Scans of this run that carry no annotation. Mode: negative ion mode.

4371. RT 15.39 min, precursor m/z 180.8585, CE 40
strong (>30%): 180.8583
weak (<5%): 68.9942 79.9558 132.9894 136.9821 140.9947 161.0010 163.8868 164.8945

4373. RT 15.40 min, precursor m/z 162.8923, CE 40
strong (>30%): 162.8926
medium (5-30%): 92.9943 142.9916 145.8898
weak (<5%): 61.9869 68.9943 71.9754 79.9558 91.0176 94.9926 114.9993 116.9191 118.9916 119.0128 119.0242 119.0490 121.0395 135.0445 135.1594

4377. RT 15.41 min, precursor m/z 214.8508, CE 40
strong (>30%): 182.8590
weak (<5%): 116.9945 128.9945 147.8914 166.9920 173.0712 177.8801 179.8813 194.9870

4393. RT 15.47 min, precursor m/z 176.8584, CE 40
strong (>30%): 176.8579
medium (5-30%): 92.9943 159.8839 160.8916
weak (<5%): 113.0007 115.9196 116.9949 128.9950 137.0018 141.8670 144.8898

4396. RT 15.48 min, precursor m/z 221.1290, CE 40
strong (>30%): 61.9868 136.0756 144.8967 159.8840 160.8920 176.1072
medium (5-30%): 89.0536 94.0650 133.0440 137.0004 145.8977 154.9913 161.8927 173.0016 174.8790 177.0343 180.9899 188.8868 200.9966 221.1296
weak (<5%): 52.9647 61.9162 116.9936 140.9933 152.9947 158.0516 160.9830 161.0031 169.7958 188.0365 213.8803

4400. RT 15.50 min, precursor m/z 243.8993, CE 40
strong (>30%): 61.9868
medium (5-30%): 159.8928 197.9058 243.8997
weak (<5%): 115.9194 151.9124

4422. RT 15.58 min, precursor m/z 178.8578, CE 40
strong (>30%): 178.8577
medium (5-30%): 161.8848 162.8923
weak (<5%): 90.9967 92.9941 116.9194 121.0288 130.9916 134.9869 138.9990 159.0055

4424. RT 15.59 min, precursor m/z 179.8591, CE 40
strong (>30%): 179.8583
weak (<5%): 51.9659 112.0192 135.0551 136.0756 147.8915

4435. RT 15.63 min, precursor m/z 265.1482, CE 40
strong (>30%): 96.9586 265.1482
medium (5-30%): 178.9914 216.9896 244.9844
weak (<5%): 70.0323 74.0233 79.9557 176.9960 197.0018 204.9910 205.0081 223.1446 224.9964 245.0052

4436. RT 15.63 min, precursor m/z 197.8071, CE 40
strong (>30%): 61.9868 162.8382 197.8074
medium (5-30%): 160.8413
weak (<5%): 119.9223

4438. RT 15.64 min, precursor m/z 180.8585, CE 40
strong (>30%): 180.8583
weak (<5%): 68.9941 79.9557 92.9926 94.9924 132.9893 136.9824 140.9945 160.9850 161.0012 163.8868 164.8948

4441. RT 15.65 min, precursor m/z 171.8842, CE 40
strong (>30%): 58.0283 61.9868 125.8912 128.1069 130.0861
medium (5-30%): 112.0755 134.8642 136.8616 154.0864 171.8833
weak (<5%): 59.0123

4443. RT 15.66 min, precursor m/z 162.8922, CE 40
strong (>30%): 162.8926
medium (5-30%): 92.9943 116.9193 142.9917 145.8893
weak (<5%): 51.8982 61.9868 68.9942 73.0712 79.9557 91.0175 94.9930 111.0564 118.9911 119.0133 119.0492 121.0396 135.0449

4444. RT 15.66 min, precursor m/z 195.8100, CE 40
strong (>30%): 61.9868 160.8411 195.8104
weak (<5%): 110.9744 163.8889 179.8581

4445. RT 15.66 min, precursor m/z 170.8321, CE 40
strong (>30%): 104.9945 170.8323
medium (5-30%): 61.9869 92.9941 102.9986 142.9914
weak (<5%): 78.0293 82.9924 87.1091 120.9897 124.8931 127.0743 150.9999

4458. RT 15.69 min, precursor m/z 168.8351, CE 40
strong (>30%): 168.8354
medium (5-30%): 92.9941 120.9891 125.0964 128.0706 128.9944
weak (<5%): 68.9940 97.0645 99.9243 102.0547 134.8640 140.9958 149.0010

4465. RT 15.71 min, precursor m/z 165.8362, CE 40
strong (>30%): 151.0629 165.8364
medium (5-30%): 61.9868 89.9242 91.9198 122.0600
weak (<5%): 66.0081

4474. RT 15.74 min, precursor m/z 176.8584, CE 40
strong (>30%): 176.8580
medium (5-30%): 92.9942 159.8841
weak (<5%): 74.9823 113.0005 115.9192 128.9944 137.0024 141.8667 147.8935 156.9891 157.0082 160.8924

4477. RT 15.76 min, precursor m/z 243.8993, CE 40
strong (>30%): 61.9868
medium (5-30%): 197.9058 243.8997
weak (<5%): 119.9224 151.9124 159.8930

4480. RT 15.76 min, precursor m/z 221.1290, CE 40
strong (>30%): 61.9868 94.0648 136.0757 144.8966 159.8837 160.8918 176.1072 221.1293
medium (5-30%): 92.9942 102.9506 104.9942 105.1170 116.9947 133.0440 145.8985 152.9949 154.9918 161.0022 161.0343 161.8929 173.0025 174.8792 177.0345 180.9910 181.0084 188.8872 192.1179 200.9964

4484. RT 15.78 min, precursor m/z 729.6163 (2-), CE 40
strong (>30%): 104.2346 106.7390 117.2766 140.9709 161.8024 167.7490 176.6926 407.6384 683.6115 758.9064 883.5146 1438.3029

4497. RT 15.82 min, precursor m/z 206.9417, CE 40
strong (>30%): 160.8853 164.8946 174.8601
medium (5-30%): 116.9944 118.9915 143.0490 162.9819 166.9921 186.9984 206.9422
weak (<5%): 79.9558 92.9942 139.8911 148.8999 161.8842 171.8814

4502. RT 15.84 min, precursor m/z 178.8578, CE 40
strong (>30%): 178.8576
medium (5-30%): 161.8847 162.8925
weak (<5%): 90.9967 92.9940 111.0036 116.9194 130.9914 134.9869 138.1538 138.9979 150.0287 159.0056 159.8582

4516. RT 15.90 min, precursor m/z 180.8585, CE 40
strong (>30%): 180.8583
weak (<5%): 68.9942 79.9559 92.9923 94.9924 132.9894 136.9823 140.9944 161.0010 163.8868 164.8947

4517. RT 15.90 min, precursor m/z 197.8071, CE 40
strong (>30%): 61.9868 160.8412 162.8382 197.8074

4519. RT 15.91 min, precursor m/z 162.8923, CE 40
strong (>30%): 162.8926
medium (5-30%): 92.9943 116.9196 142.9918 145.8897
weak (<5%): 61.9869 68.9942 91.0174 94.9925 114.9983 118.9914 121.0397 135.0441 140.1096

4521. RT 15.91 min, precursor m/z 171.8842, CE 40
strong (>30%): 58.0283 61.9869 125.8912 128.1069 130.0861
medium (5-30%): 112.0753 154.0863 171.8835
weak (<5%): 134.8639 136.8616 139.8909

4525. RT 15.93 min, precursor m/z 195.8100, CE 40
strong (>30%): 61.9868 160.8411 195.8103
weak (<5%): 163.8887

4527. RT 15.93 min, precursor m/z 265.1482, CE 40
strong (>30%): 96.9587 265.1479
medium (5-30%): 216.9894 244.9847
weak (<5%): 68.9940 79.9558 116.9942 128.9950 156.9889 176.9959 178.9914 204.9899 205.0083 224.9969 245.0060

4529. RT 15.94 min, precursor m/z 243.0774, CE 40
strong (>30%): 61.9868 199.0871 199.8506 243.0777
medium (5-30%): 99.9245 128.9954 158.8922 159.0551 159.8930 197.9061 202.9926
weak (<5%): 92.9939 116.9272 116.9946 119.9224 131.0598 151.9125 152.9962 155.0611 157.0759 160.8923 194.9864 203.0116 222.9817 223.0006

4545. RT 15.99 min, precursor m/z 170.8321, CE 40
strong (>30%): 170.8323
medium (5-30%): 61.9868 92.9941 104.9942 142.9918
weak (<5%): 69.9434 87.0027 107.0099 120.9892 124.8934 130.9939 151.0000

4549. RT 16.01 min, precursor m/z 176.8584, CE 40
strong (>30%): 176.8579
medium (5-30%): 159.8843
weak (<5%): 92.9943 113.0005 115.9191 137.0014 141.8673 160.8918

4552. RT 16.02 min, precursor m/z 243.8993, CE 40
strong (>30%): 61.9868
medium (5-30%): 197.9058 243.8997
weak (<5%): 115.9194 151.9124

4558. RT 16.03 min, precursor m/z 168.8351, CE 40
strong (>30%): 168.8354
medium (5-30%): 92.9944 128.9946
weak (<5%): 68.9942 86.9057 102.0547 115.9193 120.9892 125.0959 128.0706 134.8637 148.9846 149.0009

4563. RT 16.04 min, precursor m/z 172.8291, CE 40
strong (>30%): 172.8298
medium (5-30%): 58.0282 61.9868 104.9942 111.0802 129.1101 131.0897 132.9893 152.9955 155.8857 156.8939
weak (<5%): 59.0315 62.9839 83.0484 113.0785 125.0014 126.8896 127.8873 130.0857 131.0812 145.0285 155.0899 158.0474

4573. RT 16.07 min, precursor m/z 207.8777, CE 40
strong (>30%): 161.8846
medium (5-30%): 207.8780

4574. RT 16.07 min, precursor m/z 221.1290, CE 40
strong (>30%): 61.9868 94.0647 136.0756 144.8965 154.9914 159.8838 160.8918 176.1072 221.1297
medium (5-30%): 62.9330 79.9559 104.9948 116.9952 133.0443 136.9474 141.0965 152.9955 161.8930 174.8402 174.8796 177.0348 180.9919 181.0082 188.8867 200.9971

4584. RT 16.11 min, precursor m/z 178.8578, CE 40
strong (>30%): 178.8577
medium (5-30%): 161.8848 162.8926
weak (<5%): 90.9969 92.9943 95.1301 102.9279 103.8789 116.9196 130.9915 134.9864 141.8240 143.8634 151.0755 159.0051

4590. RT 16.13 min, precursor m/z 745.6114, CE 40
strong (>30%): 61.9868 84.9620 199.1012 338.4064 443.8646 465.7269 521.4247 699.6013

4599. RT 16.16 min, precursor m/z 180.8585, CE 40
strong (>30%): 180.8584
weak (<5%): 66.9973 68.9942 79.9559 92.9926 108.9899 130.9914 132.9893 136.9827 140.9947 160.9842 161.0012 163.8866 164.8947

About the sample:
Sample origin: Mus musculus
Mass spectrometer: Thermo Q Exactive Plus Orbitrap
Genotype: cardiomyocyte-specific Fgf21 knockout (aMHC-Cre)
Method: negative ion mode, reversed phase C18
Material: heart
Treatment: transverse aortic constriction
Time: 8 weeks post-surgery
Data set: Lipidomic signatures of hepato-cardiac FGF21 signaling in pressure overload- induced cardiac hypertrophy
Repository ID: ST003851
